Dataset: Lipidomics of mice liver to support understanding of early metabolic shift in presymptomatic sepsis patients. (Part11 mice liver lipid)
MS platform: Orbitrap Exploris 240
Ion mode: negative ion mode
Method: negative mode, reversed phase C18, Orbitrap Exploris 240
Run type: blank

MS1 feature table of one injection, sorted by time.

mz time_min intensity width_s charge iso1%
347.020 5.38 2.8e4 5 - -
253.960 5.38 2.6e4 4 - -
297.047 5.38 2.5e4 9 - -
608.331 5.39 3.8e4 125 - -
433.871 5.40 3.5e4 23 - -
371.900 5.40 2.7e4 17 - -
562.818 5.40 2.7e4 4 - -
630.805 5.40 2.6e4 45 - -
541.840 5.43 2.7e4 12 - -
590.835 5.43 2.6e4 11 - -
388.875 5.44 2.6e4 10 - -
396.891 5.44 2.6e4 20 - -
212.946 5.45 3.4e4 15 - -
442.833 5.46 2.5e4 3 - -
424.843 5.47 2.9e4 15 - -
622.791 5.47 2.5e4 10 - -
241.946 5.49 3.9e4 5 - -
488.821 5.49 3.2e4 12 - -
367.906 5.49 2.6e4 26 - -
284.950 5.50 2.5e4 9 - -
743.137 5.50 2.5e4 4 - -
500.844 5.51 3.1e4 38 - -
227.795 5.53 4.0e4 7 - -
684.827 5.55 2.5e4 19 - -
232.922 5.55 2.5e4 28 - -
566.773 5.56 3.0e4 7 - -
361.889 5.58 3.1e4 40 - -
520.832 5.59 3.2e4 21 - -
836.779 5.59 2.5e4 11 - -
342.886 5.59 2.5e4 7 - -
306.909 5.59 2.5e4 6 - -
441.892 5.60 3.4e4 17 - -
260.983 5.60 2.5e4 27 - -
619.786 5.61 3.6e4 15 - -
427.858 5.61 2.8e4 17 - -
501.859 5.61 2.7e4 8 - -
231.871 5.61 2.5e4 12 - -
253.960 5.62 2.9e4 13 - -
728.811 5.65 2.9e4 5 - -
400.848 5.65 2.5e4 9 - -
476.851 5.65 2.5e4 7 - -
702.749 5.65 2.4e4 12 - -
616.224 5.66 2.8e4 20 - -
429.877 5.68 2.7e4 14 - -
590.834 5.69 3.4e4 9 - -
393.171 5.69 2.5e4 4 - -
306.858 5.70 3.8e4 15 - -
836.778 5.70 3.6e4 36 - -
830.116 5.70 3.0e4 8 - -
320.849 5.70 2.6e4 10 - -
526.849 5.71 3.2e4 11 - -
358.860 5.71 3.2e4 11 - -
299.919 5.71 2.7e4 27 - -
790.781 5.72 3.1e4 9 - -
436.817 5.72 2.9e4 20 - -
201.822 5.72 2.8e4 8 - -
374.846 5.72 2.7e4 35 - -
336.930 5.74 2.8e4 11 - -
548.851 5.74 2.5e4 6 - -
829.115 5.75 3.9e4 11 - -
273.827 5.75 2.9e4 7 - -
831.114 5.75 2.7e4 7 - -
391.887 5.75 2.7e4 5 - -
544.839 5.75 2.6e4 23 - -
216.937 5.75 2.5e4 41 - -
362.934 5.77 4.6e4 25 - -
826.752 5.79 3.0e4 8 - -
684.826 5.79 2.9e4 13 - -
650.798 5.79 2.5e4 4 - -
752.814 5.80 3.1e4 7 - -
324.882 5.80 2.5e4 16 - -
496.103 5.81 2.9e4 5 - -
418.072 5.81 2.8e4 13 - -
336.931 5.82 2.7e4 4 - -
227.494 5.82 2.7e4 62 - -
842.794 5.82 2.5e4 11 - -
326.904 5.83 2.9e4 47 - -
300.004 5.86 2.5e4 45 - -
706.759 5.87 3.5e4 58 - -
650.806 5.87 3.0e4 3 - -
590.834 5.87 2.9e4 11 - -
593.122 5.87 2.9e4 21 - -
310.859 5.87 2.7e4 80 - -
640.838 5.87 2.6e4 16 - -
690.779 5.87 2.5e4 13 - -
291.200 5.88 2.9e4 24 - -
344.885 5.88 2.7e4 28 - -
560.885 5.89 4.0e4 27 - -
217.850 5.89 3.7e4 13 - -
429.877 5.89 2.4e4 11 - -
758.764 5.90 2.8e4 9 - -
784.766 5.90 2.8e4 7 - -
320.849 5.90 2.7e4 11 - -
271.921 5.90 2.5e4 41 - -
525.866 5.91 3.3e4 52 - -
299.919 5.91 2.6e4 8 - -
243.947 5.91 2.6e4 31 - -
496.103 5.91 2.6e4 5 - -
616.223 5.92 3.6e4 9 - -
618.786 5.92 3.5e4 7 - -
352.854 5.93 4.0e4 4 - -
227.796 5.93 3.2e4 25 - -
250.980 5.93 3.2e4 9 - -
482.811 5.93 2.8e4 4 - -
317.891 5.94 3.1e4 11 - -
371.901 5.94 3.0e4 11 - -
401.882 5.94 2.5e4 12 - -
248.849 5.96 2.5e4 36 - -
260.983 5.97 3.4e4 12 - -
500.845 5.97 3.0e4 24 - -
535.289 5.97 2.9e4 45 - -
391.887 5.98 3.8e4 13 - -
324.942 5.98 3.3e4 15 - -
336.931 5.98 2.9e4 13 - -
253.960 5.99 2.9e4 31 - -
690.843 6.02 2.8e4 19 - -
318.852 6.02 2.8e4 7 - -
246.965 6.03 3.4e4 24 - -
227.894 6.03 2.6e4 8 - -
790.783 6.04 3.0e4 7 - -
260.932 6.04 2.8e4 27 - -
450.846 6.06 2.7e4 3 - -
616.224 6.07 3.6e4 7 - -
418.072 6.07 2.8e4 42 - -
590.834 6.08 3.2e4 8 - -
630.804 6.08 3.1e4 18 - -
330.877 6.08 2.9e4 11 - -
608.813 6.08 2.7e4 10 - -
564.829 6.09 3.6e4 44 - -
544.840 6.09 2.8e4 7 - -
440.909 6.11 2.9e4 30 - -
774.746 6.12 3.2e4 19 - -
306.909 6.12 2.8e4 11 - -
690.844 6.12 2.8e4 4 - -
280.825 6.13 3.0e4 56 - -
622.790 6.13 2.6e4 5 - -
758.765 6.14 2.8e4 16 - -
826.752 6.14 2.6e4 16 - -
312.857 6.14 2.5e4 25 - -
956.075 6.15 4.5e4 7 - -
392.888 6.15 2.7e4 7 - -
301.863 6.15 2.7e4 12 - -
957.075 6.17 5.0e4 7 - -
572.791 6.18 2.7e4 7 - -
692.778 6.19 3.2e4 18 - -
391.031 6.19 2.8e4 49 - -
361.889 6.20 3.9e4 15 - -
367.906 6.20 3.9e4 11 - -
299.919 6.20 3.8e4 11 - -
429.877 6.20 3.3e4 9 - -
231.871 6.21 3.8e4 11 - -
205.988 6.21 3.2e4 14 - -
219.863 6.21 2.7e4 7 - -
690.778 6.21 2.6e4 21 - -
273.827 6.21 2.5e4 8 - -
562.817 6.22 3.4e4 13 - -
336.930 6.22 2.6e4 14 - -
324.882 6.22 2.6e4 20 - -
718.784 6.22 2.6e4 34 - -
362.934 6.23 4.2e4 14 - -
320.875 6.24 2.4e4 6 - -
684.827 6.25 2.7e4 28 - -
333.894 6.26 3.1e4 5 - -
634.761 6.26 2.9e4 19 - -
297.003 6.26 2.5e4 5 - -
619.787 6.27 3.1e4 6 - -
427.858 6.27 2.8e4 46 - -
328.904 6.27 2.6e4 7 - -
618.221 6.27 2.5e4 6 - -
246.965 6.29 2.7e4 12 - -
520.831 6.30 2.8e4 18 - -
344.885 6.30 2.7e4 11 - -
452.845 6.31 2.7e4 11 - -
402.884 6.31 2.7e4 13 - -
530.867 6.32 3.6e4 34 - -
690.843 6.32 2.5e4 9 - -
424.843 6.33 3.2e4 27 - -
258.952 6.33 2.9e4 78 - -
650.802 6.34 3.7e4 25 - -
238.871 6.34 3.7e4 37 - -
526.849 6.34 3.2e4 27 - -
702.810 6.34 3.0e4 15 - -
260.983 6.34 2.7e4 24 - -
593.853 6.34 2.5e4 6 - -
255.770 6.35 2.6e4 9 - -
836.778 6.36 3.5e4 10 - -
842.734 6.36 3.2e4 11 - -
387.877 6.36 2.8e4 11 - -
432.857 6.38 3.6e4 23 - -
243.947 6.38 3.5e4 6 - -
504.804 6.38 3.3e4 17 - -
391.887 6.38 2.6e4 6 - -
608.811 6.39 3.4e4 9 - -
216.846 6.39 2.6e4 9 - -
774.745 6.40 4.2e4 29 - -
374.846 6.40 3.0e4 10 - -
328.904 6.40 2.7e4 4 - -
227.493 6.40 2.6e4 27 - -
764.780 6.41 3.4e4 23 - -
656.808 6.41 3.0e4 23 - -
